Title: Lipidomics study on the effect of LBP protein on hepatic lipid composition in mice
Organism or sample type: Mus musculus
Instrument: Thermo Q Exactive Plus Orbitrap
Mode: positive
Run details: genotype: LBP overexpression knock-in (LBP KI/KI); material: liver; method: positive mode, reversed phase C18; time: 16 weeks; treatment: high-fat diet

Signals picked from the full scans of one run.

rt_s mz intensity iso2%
165 358.3696 2.5e5 -
168 435.3968 6.5e5 -
168 491.3629 1.7e5 -
168 379.0156 6.3e4 -
170 428.3758 1.5e5 -
170 638.4064 1.2e5 -
170 512.4559 1.2e5 -
171 498.4656 1.3e5 -
171 497.4453 1.2e5 -
171 676.4584 1.2e5 -
172 776.2385 7.8e4 -
172 537.1693 7.2e4 -
174 1069.7228 6.3e5 -
174 321.3276 2.1e5 -
174 583.4218 1.5e5 -
174 646.2824 1.4e5 -
174 608.3946 1.1e5 -
174 656.5853 9.0e4 -
174 627.4757 8.5e4 -
174 759.2671 6.9e4 -
174 584.4762 6.5e4 -
174 207.1027 6.2e4 -
174 601.5266 6.1e4 -
175 614.3444 1.1e6 -
175 411.3966 3.5e5 -
175 744.3014 2.3e5 -
175 1047.7404 2.0e5 -
175 543.3470 1.9e5 -
175 624.2988 1.5e5 -
175 554.3387 1.3e5 -
175 592.3495 1.1e5 -
175 506.3634 1.0e5 -
175 524.1458 9.8e4 -
175 279.1969 9.2e4 -
175 258.0989 9.1e4 -
175 367.2486 9.1e4 -
175 566.3438 7.7e4 -
175 244.1557 6.3e4 -
176 608.3270 7.6e5 -
176 682.3314 3.0e5 -
176 676.3150 2.9e5 -
176 630.3102 2.3e5 -
176 604.3162 1.7e5 -
176 623.2919 1.5e5 -
176 568.3402 1.4e5 -
176 750.3194 1.4e5 -
176 687.2847 1.1e5 -
176 691.2791 1.1e5 -
176 758.2259 1.1e5 -
176 662.3264 9.6e4 -
176 524.1527 9.3e4 -
176 572.4914 9.3e4 -
176 530.4072 8.5e4 -
176 626.3009 8.4e4 -
176 351.2547 8.4e4 -
176 223.9896 7.4e4 -
176 302.1771 7.2e4 -
176 312.9444 6.7e4 -
176 235.1341 6.6e4 -
176 358.2601 6.2e4 -
176 550.8781 6.0e4 -
178 354.3381 7.6e5 -
178 524.4110 3.5e5 -
178 399.3962 3.3e5 -
178 622.4116 3.1e5 -
178 644.3233 1.4e5 -
178 666.3073 1.2e5 -
178 264.1972 1.1e5 -
178 433.3789 1.1e5 -
178 524.4471 1.0e5 -
178 733.5214 9.2e4 -
178 269.2275 8.6e4 -
178 812.2897 7.2e4 -
178 614.1845 6.9e4 -
178 637.3446 6.7e4 -
178 310.2109 6.1e4 -
178 418.3184 6.0e4 -
178 503.4165 6.0e4 -
179 550.3893 7.3e5 -
179 376.3202 6.2e5 -
179 336.3274 3.5e5 -
179 392.2927 1.3e5 -
179 371.1028 1.2e5 -
179 398.3756 1.0e5 -
179 230.1402 7.0e4 -
179 339.2545 6.4e4 -
179 879.7437 6.2e4 -
179 201.1131 6.1e4 -
181 554.1781 2.5e5 37
181 260.2384 1.8e5 -
181 360.2760 6.8e4 -
182 572.3707 1.1e5 -
182 1027.6748 8.0e4 -
182 297.2913 6.0e4 -
183 316.0033 1.2e5 -
183 1005.6933 9.9e4 -
183 650.2325 7.2e4 -
183 442.3914 6.4e4 -
183 760.2249 6.2e4 -
183 254.2492 6.1e4 -
